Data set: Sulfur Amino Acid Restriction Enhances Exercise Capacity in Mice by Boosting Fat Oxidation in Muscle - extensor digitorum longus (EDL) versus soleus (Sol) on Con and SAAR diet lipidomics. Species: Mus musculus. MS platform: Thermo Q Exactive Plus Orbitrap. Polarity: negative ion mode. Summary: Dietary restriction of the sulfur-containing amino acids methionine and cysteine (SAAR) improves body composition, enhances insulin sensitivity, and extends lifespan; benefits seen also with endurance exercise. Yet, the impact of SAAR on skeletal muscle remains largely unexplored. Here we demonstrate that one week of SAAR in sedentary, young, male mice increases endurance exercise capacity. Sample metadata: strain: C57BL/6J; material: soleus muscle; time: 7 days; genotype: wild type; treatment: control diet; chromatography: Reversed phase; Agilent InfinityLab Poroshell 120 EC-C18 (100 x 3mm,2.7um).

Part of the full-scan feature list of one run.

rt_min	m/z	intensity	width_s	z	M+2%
13.19	967.879	6.1e5	11	1	25
13.19	945.566	5.4e5	15	-	-
13.19	639.442	4.6e5	10	-	-
13.19	794.535	3.6e5	10	1	-
13.19	744.293	3.6e5	11	1	-
13.19	981.767	3.0e5	11	1	-
13.19	588.478	2.6e5	8	-	-
13.19	808.550	2.6e5	10	1	-
13.19	540.276	2.4e5	8	-	-
13.19	284.260	2.2e5	10	-	-
13.19	612.273	1.8e5	7	-	-
13.19	774.611	1.6e5	8	-	-
13.19	621.582	1.5e5	14	-	-
13.19	865.670	1.5e5	24	-	-
13.19	389.308	1.4e5	7	-	-
13.19	772.628	1.3e5	8	-	-
13.19	813.636	1.2e5	15	-	-
13.19	720.214	9.9e4	10	-	-
13.21	924.572	5.1e5	8	1	-
13.21	750.305	5.0e5	10	1	-
13.21	939.849	3.4e5	17	1	-
13.21	949.765	2.9e5	14	1	-
13.21	991.937	2.8e5	8	1	-
13.21	787.619	2.4e5	11	-	-
13.21	745.958	2.2e5	12	1	-
13.21	977.795	1.7e5	10	1	-
13.21	815.647	1.5e5	7	-	-
13.21	567.535	1.5e5	8	-	-
13.21	710.478	1.5e5	7	-	-
13.21	740.525	1.1e5	18	-	-
13.23	683.605	5.9e5	10	1	-
13.23	742.984	4.3e5	11	1	-
13.23	841.599	3.0e5	8	1	-
13.23	654.304	2.5e5	8	-	-
13.23	645.581	2.4e5	6	-	-
13.23	807.630	2.3e5	15	1	-
13.23	744.260	2.1e5	8	-	-
13.23	407.283	2.0e5	8	-	-
13.23	822.645	1.4e5	8	-	-
13.23	784.549	1.4e5	10	-	-
13.23	849.678	1.1e5	12	-	-
13.23	777.588	9.9e4	29	-	-
13.26	860.545	3.7e5	10	-	-
13.26	800.545	2.3e5	19	-	-
13.26	595.567	1.3e5	8	-	-
13.26	819.611	1.1e5	10	-	-
13.26	439.358	1.1e5	21	-	-
13.26	718.645	1.0e5	12	3	-
13.28	896.562	4.2e5	15	1	23
13.28	367.322	3.5e5	11	-	-
13.28	690.508	3.0e5	10	1	-
13.28	790.515	2.9e5	14	1	41
13.28	750.532	2.8e5	15	-	-
13.28	767.519	2.0e5	7	1	-
13.28	928.552	1.4e5	6	-	-
13.28	772.492	1.4e5	7	-	-
13.30	846.548	8.8e5	8	1	-
13.30	740.499	5.2e5	8	1	40
13.30	479.374	4.7e5	10	1	-
13.30	549.416	3.6e5	10	1	-
13.30	201.802	1.5e5	11	-	-
13.30	774.573	1.3e5	7	1	-
13.30	900.571	1.1e5	14	-	-
13.30	805.652	1.0e5	19	-	-
13.33	812.544	6.4e5	13	1	-
13.33	425.364	4.1e5	10	1	-
13.33	519.347	3.6e5	11	1	-
13.33	801.548	1.4e5	15	-	-
13.33	659.513	1.3e5	6	-	-
13.33	635.563	1.2e5	18	-	-
13.35	493.263	4.3e5	11	1	-
13.35	824.545	3.5e5	14	1	-
13.35	920.561	3.3e5	11	1	-
13.35	611.412	2.8e5	15	1	-
13.35	643.556	2.6e5	11	1	33
13.35	670.574	2.4e5	10	-	-
13.35	893.609	1.7e5	7	-	-
13.35	609.438	1.5e5	10	-	-
13.35	899.565	1.2e5	12	-	-
13.35	531.405	1.0e5	10	-	-
13.35	207.139	1.0e5	38	-	-
13.37	667.600	4.9e5	14	1	-
13.37	842.496	4.1e5	8	1	-
13.37	547.509	3.1e5	13	1	-
13.37	924.595	1.9e5	10	-	-
13.37	932.561	1.4e5	8	-	-
13.37	994.577	1.3e5	6	-	-
13.40	619.567	8.6e5	11	1	-
13.40	968.578	6.2e5	14	1	-
13.40	239.060	1.7e5	8	-	-
13.40	585.503	1.5e5	10	-	-
13.40	229.969	1.1e5	33	-	-
13.42	858.564	3.3e5	10	-	-
13.42	887.710	3.3e5	11	-	-
13.42	521.494	3.3e5	13	1	-
13.42	787.656	3.0e5	22	-	-
13.42	612.521	1.9e5	8	-	-
13.42	671.584	1.6e5	29	-	-
13.42	742.667	1.2e5	11	-	-
13.44	874.561	7.9e5	13	1	-
13.44	826.561	6.4e5	13	1	40
13.44	762.633	5.1e5	8	-	-
13.44	223.028	4.4e5	11	-	-
13.44	749.533	4.1e5	8	-	-
13.44	891.549	3.6e5	13	1	-
13.44	887.755	3.3e5	8	-	-
13.44	535.436	2.7e5	8	-	-
13.44	773.640	2.5e5	26	-	-
13.44	615.443	1.9e5	11	-	-
13.44	772.624	1.5e5	11	-	-
13.44	803.614	1.5e5	17	-	-
13.44	817.630	1.4e5	14	-	-
13.44	831.645	1.4e5	14	1	-
13.44	983.876	1.4e5	14	-	-
13.44	787.624	1.4e5	10	-	-
13.44	271.228	1.2e5	39	-	-
13.44	955.844	1.1e5	14	1	-
13.44	313.078	1.1e5	7	-	-
13.44	705.640	1.1e5	15	-	-
13.47	745.609	7.9e5	14	-	-
13.47	813.597	6.9e5	15	-	-
13.47	765.608	5.5e5	31	-	-
13.47	522.358	4.9e5	8	1	-
13.47	775.620	3.9e5	14	1	-
13.47	677.609	2.9e5	19	1	-
13.47	757.610	2.8e5	18	1	-
13.47	725.640	2.7e5	15	-	-
13.47	565.556	2.2e5	11	-	-
13.47	801.637	1.9e5	17	1	-
13.47	611.453	1.7e5	10	-	-
13.47	489.395	1.5e5	8	-	-
13.47	815.647	1.5e5	14	1	-
13.47	693.603	1.5e5	26	-	-
13.47	726.671	1.3e5	19	-	-
13.47	593.515	1.2e5	14	-	-
13.47	740.588	1.1e5	24	-	-
13.47	638.581	1.1e5	7	-	-
13.49	789.634	2.0e5	15	-	-
13.49	507.478	1.5e5	56	-	-
13.49	751.647	1.5e5	13	1	-
13.49	503.265	1.4e5	7	-	-
13.49	257.139	1.1e5	25	-	-
13.49	649.578	1.0e5	22	-	-
13.51	220.147	7.4e5	14	1	-
13.51	414.374	2.7e5	8	1	-
13.51	816.530	2.1e5	11	-	-
13.51	721.643	2.0e5	21	-	-
13.51	737.673	1.4e5	13	1	-
13.51	750.305	1.2e5	7	-	-
13.51	305.179	1.2e5	7	-	-
13.51	545.478	1.1e5	28	-	-
13.54	593.551	4.0e5	11	1	-
13.54	662.477	3.8e5	11	1	-
13.54	922.578	3.8e5	14	1	-
13.54	822.529	3.2e5	11	1	-
13.54	662.328	2.7e5	7	-	-
13.54	449.254	2.6e5	14	-	-
13.54	698.308	2.3e5	21	-	-
13.54	578.136	1.5e5	10	-	-
13.54	659.550	1.5e5	25	-	-
13.54	766.612	1.3e5	29	-	-
13.54	438.078	1.2e5	7	-	-
13.54	665.609	1.2e5	31	-	-
13.54	769.646	1.2e5	13	-	-
13.54	537.489	1.2e5	22	-	-
13.54	633.583	1.1e5	22	-	-
13.54	492.325	1.1e5	8	-	-
13.54	794.630	1.0e5	10	-	-
13.56	639.442	4.2e5	15	1	-
13.56	794.536	3.4e5	13	1	-
13.56	789.837	2.2e5	10	1	-
13.56	601.426	1.5e5	13	-	-
13.56	733.566	1.5e5	25	-	-
13.56	846.564	1.4e5	24	-	-
13.56	792.266	1.3e5	8	-	-
13.56	676.986	1.0e5	46	-	-
13.58	776.548	7.5e5	11	1	-
13.58	627.442	5.4e5	14	1	-
13.58	716.524	5.0e5	14	1	-
13.58	383.353	4.8e5	14	1	-
13.58	786.302	1.9e5	18	-	-
13.58	803.539	1.1e5	7	-	-
13.58	519.405	1.0e5	7	-	-
13.58	416.022	1.0e5	24	-	-
13.61	775.550	8.2e5	11	-	-
13.61	938.591	6.7e5	10	1	22
13.61	453.395	3.8e5	10	1	-
13.61	758.580	3.6e5	8	-	-
13.61	793.534	3.4e5	14	-	-
13.61	751.577	2.9e5	57	1	39
13.61	451.416	1.9e5	22	-	-
13.61	924.574	1.8e5	8	-	-
13.61	680.317	1.8e5	10	-	-
13.61	954.566	1.5e5	10	1	-
13.61	467.303	1.1e5	26	-	-
13.63	828.576	9.3e5	11	1	15
13.63	703.299	7.6e5	8	1	-
13.63	810.543	7.0e5	15	1	-
13.63	748.493	5.9e5	8	1	-
13.63	676.280	5.8e5	8	1	36
13.63	655.421	5.7e5	25	1	-
13.63	709.432	5.0e5	11	1	-
13.63	312.291	4.5e5	10	-	-
13.63	640.304	3.2e5	8	-	-
13.63	516.288	2.5e5	8	-	-
13.63	733.601	2.4e5	13	1	-
13.63	896.541	1.6e5	7	-	-
13.63	476.276	1.6e5	7	-	-
13.63	661.506	1.4e5	13	-	-
13.63	496.282	1.3e5	6	-	-
13.63	965.761	1.2e5	14	-	-
13.63	257.240	1.1e5	32	-	-
13.63	288.995	1.1e5	32	-	-
13.65	718.482	7.2e5	10	1	-
13.65	840.620	5.0e5	11	-	-
13.65	757.647	4.3e5	19	1	-
13.65	649.614	3.2e5	14	1	-
13.65	778.596	2.8e5	11	-	-
13.65	744.593	2.8e5	6	-	-
13.65	886.504	1.9e5	7	-	-
13.65	862.594	1.4e5	13	-	-
13.65	686.569	1.3e5	11	-	-
13.65	263.950	1.3e5	8	-	-
13.68	852.576	8.6e5	11	1	-
13.68	563.541	6.3e5	11	1	-
13.68	439.379	5.9e5	10	1	-
13.68	892.597	5.4e5	8	1	-
13.68	768.496	4.6e5	15	1	-
13.68	284.260	2.8e5	10	-	-
13.68	950.515	1.9e5	8	1	-
13.68	886.607	1.7e5	8	1	-
13.68	831.556	1.6e5	8	-	-
13.68	857.595	1.6e5	17	1	-
13.70	734.311	3.1e5	11	-	-
13.70	849.503	2.5e5	6	1	-
13.70	707.620	2.5e5	24	1	-
13.70	788.216	2.3e5	11	-	-
13.70	880.607	2.2e5	14	1	-
13.70	467.447	2.0e5	25	-	-
13.70	844.469	1.8e5	6	-	-
13.70	805.611	1.7e5	6	1	-
13.70	426.337	1.5e5	6	-	-
13.70	309.101	1.4e5	13	-	-
13.70	820.510	1.4e5	6	-	-
13.70	821.608	1.1e5	10	-	-
13.72	407.389	5.3e5	10	1	-
13.72	532.379	3.8e5	10	1	-
13.72	396.393	2.1e5	54	-	-
13.72	559.437	1.3e5	11	-	-
13.74	533.421	3.2e5	11	1	-
13.74	326.270	1.5e5	7	-	-
13.74	833.552	1.5e5	10	-	-
13.77	577.447	8.2e5	10	1	-
13.77	679.625	4.6e5	24	1	-
13.77	568.495	1.4e5	7	-	-
13.77	509.294	1.3e5	6	-	-
13.79	522.358	6.5e5	10	1	-
13.79	710.011	1.1e5	18	-	-
13.79	216.273	1.0e5	7	-	-
13.81	872.580	5.4e5	15	1	-
13.81	742.483	1.5e5	12	-	-
13.81	446.327	1.5e5	8	-	-
13.81	637.541	1.3e5	7	-	-
13.81	663.969	1.3e5	12	-	-
13.81	292.061	1.2e5	6	-	-
13.81	908.557	1.2e5	7	-	-
13.81	880.569	1.2e5	8	-	-
13.81	616.445	1.0e5	8	-	-
13.84	292.025	7.2e5	15	-	-
13.84	683.593	2.7e5	12	-	-
13.84	788.659	2.3e5	22	-	-
13.84	834.565	1.7e5	14	-	-
13.84	763.681	1.4e5	12	-	-
13.84	704.020	1.2e5	36	-	-
13.84	971.624	1.1e5	7	-	-
13.86	822.565	4.0e5	14	1	-
13.86	956.846	3.8e5	11	-	-
13.86	593.441	2.8e5	14	-	-
13.86	839.534	2.6e5	11	-	-
13.86	793.534	2.6e5	12	-	-
13.86	701.583	2.5e5	11	-	-
13.86	659.598	2.1e5	8	-	-
13.86	767.688	1.2e5	8	-	-
13.86	894.584	1.1e5	7	-	-
13.88	802.562	5.4e5	15	1	-
13.88	341.269	3.5e5	10	-	-
13.88	817.321	3.2e5	14	-	-
13.88	291.989	3.0e5	15	-	-
13.88	815.846	2.7e5	11	-	-
13.88	742.666	1.5e5	10	-	-
13.88	608.571	1.5e5	18	-	-
13.88	767.543	1.4e5	12	-	-
13.88	651.594	1.2e5	19	-	-
13.88	278.009	1.2e5	7	-	-
13.88	547.509	1.0e5	11	-	-
13.91	762.635	5.9e5	12	1	-
13.91	898.577	5.6e5	22	-	-
13.91	709.647	5.1e5	15	1	-
13.91	692.324	2.9e5	12	-	-
13.91	841.364	2.0e5	7	-	-
13.91	839.813	1.8e5	6	-	-
13.93	983.874	5.9e5	12	1	-
13.93	773.640	5.8e5	14	-	-
13.93	955.845	5.3e5	11	-	-
13.93	699.744	3.6e5	7	-	-
13.93	800.525	3.3e5	11	1	-
13.93	939.850	3.3e5	11	1	-
13.93	757.611	2.7e5	48	1	-
13.93	693.639	2.3e5	18	1	-
13.93	791.413	1.8e5	6	-	-
13.93	821.645	1.7e5	10	-	-
13.93	793.693	1.6e5	14	-	-
13.93	760.302	1.2e5	12	-	-
13.95	751.695	8.6e5	17	1	18
13.95	824.558	8.6e5	7	1	52
13.95	775.619	8.1e5	12	1	-
13.95	696.498	7.4e5	8	1	-
13.95	395.389	7.2e5	47	-	-
13.95	365.267	5.4e5	6	-	-
13.95	922.578	5.1e5	10	1	-
13.95	337.236	5.0e5	6	-	-
13.95	607.566	4.4e5	14	-	-
13.95	937.606	4.2e5	7	-	-
13.95	513.489	4.1e5	11	1	-
13.95	787.656	4.0e5	17	-	-
13.95	487.328	3.9e5	8	-	-
13.95	967.881	3.8e5	12	1	-
13.95	874.593	3.5e5	7	1	-
13.95	801.639	3.4e5	8	-	-
13.95	242.176	3.4e5	6	-	-
13.95	750.509	3.1e5	10	1	-
13.95	766.539	3.1e5	11	-	-
13.95	705.641	3.1e5	15	-	-
13.95	771.626	2.9e5	7	-	-
13.95	309.172	2.5e5	10	-	-
13.95	726.509	2.4e5	11	-	-
13.95	234.976	2.4e5	11	-	-
13.95	437.342	2.4e5	12	-	-
13.95	465.307	2.3e5	11	-	-
13.95	467.410	2.2e5	10	-	-
13.95	465.431	2.0e5	22	-	-
13.95	663.595	2.0e5	11	-	-
13.95	449.254	2.0e5	14	-	-
13.95	215.092	1.7e5	14	-	-
13.95	803.651	1.7e5	14	-	-
13.95	691.626	1.6e5	22	-	-
13.95	495.441	1.6e5	15	-	-
13.95	737.672	1.6e5	7	-	-
13.95	259.118	1.5e5	11	-	-
13.95	857.664	1.4e5	7	-	-
13.95	257.139	1.4e5	10	-	-
13.95	765.658	1.3e5	17	-	-
13.95	481.463	1.3e5	17	-	-
13.95	204.904	1.1e5	17	-	-
13.95	395.244	1.1e5	12	-	-
13.98	997.867	9.0e5	8	1	40
13.98	742.538	8.6e5	14	1	-
13.98	867.549	7.9e5	17	1	23
13.98	489.356	7.2e5	7	1	-
13.98	806.533	6.7e5	7	1	-
13.98	665.610	6.4e5	8	1	-
13.98	503.371	5.9e5	7	-	-
13.98	435.202	5.8e5	7	-	-
13.98	754.667	5.6e5	8	1	-
13.98	830.534	5.5e5	6	-	-
13.98	787.620	5.2e5	7	1	-
13.98	533.384	4.7e5	6	-	-
13.98	814.332	4.7e5	11	1	-
13.98	751.578	4.5e5	12	1	-
13.98	647.597	3.6e5	17	1	-
13.98	793.628	3.1e5	15	-	-
13.98	717.570	3.1e5	7	-	-
13.98	912.554	3.0e5	6	-	-
13.98	439.358	2.9e5	8	-	-
13.98	553.875	2.8e5	15	-	-
13.98	831.646	2.7e5	10	1	-
13.98	285.207	2.5e5	14	-	-
13.98	893.563	2.4e5	7	-	-
13.98	712.490	2.3e5	4	-	-
13.98	844.551	2.3e5	7	1	-
13.98	815.649	2.2e5	8	-	-
13.98	777.523	2.1e5	18	-	-
13.98	245.103	1.9e5	11	-	-
13.98	995.784	1.9e5	11	-	-
13.98	299.259	1.8e5	14	-	-
13.98	991.707	1.8e5	7	-	-
13.98	818.634	1.7e5	6	-	-
13.98	231.087	1.6e5	11	-	-
13.98	777.696	1.6e5	12	-	-
13.98	782.570	1.6e5	6	-	-
13.98	445.369	1.5e5	14	-	-
13.98	525.248	1.4e5	8	-	-
13.98	819.707	1.3e5	11	-	-
13.98	545.478	1.1e5	8	-	-
14.00	839.618	8.8e5	28	-	-
14.00	797.602	8.2e5	18	1	-
14.00	691.556	7.8e5	10	1	38
14.00	972.591	5.2e5	10	1	-
14.00	577.556	4.7e5	14	1	-
14.00	597.328	4.2e5	10	1	-
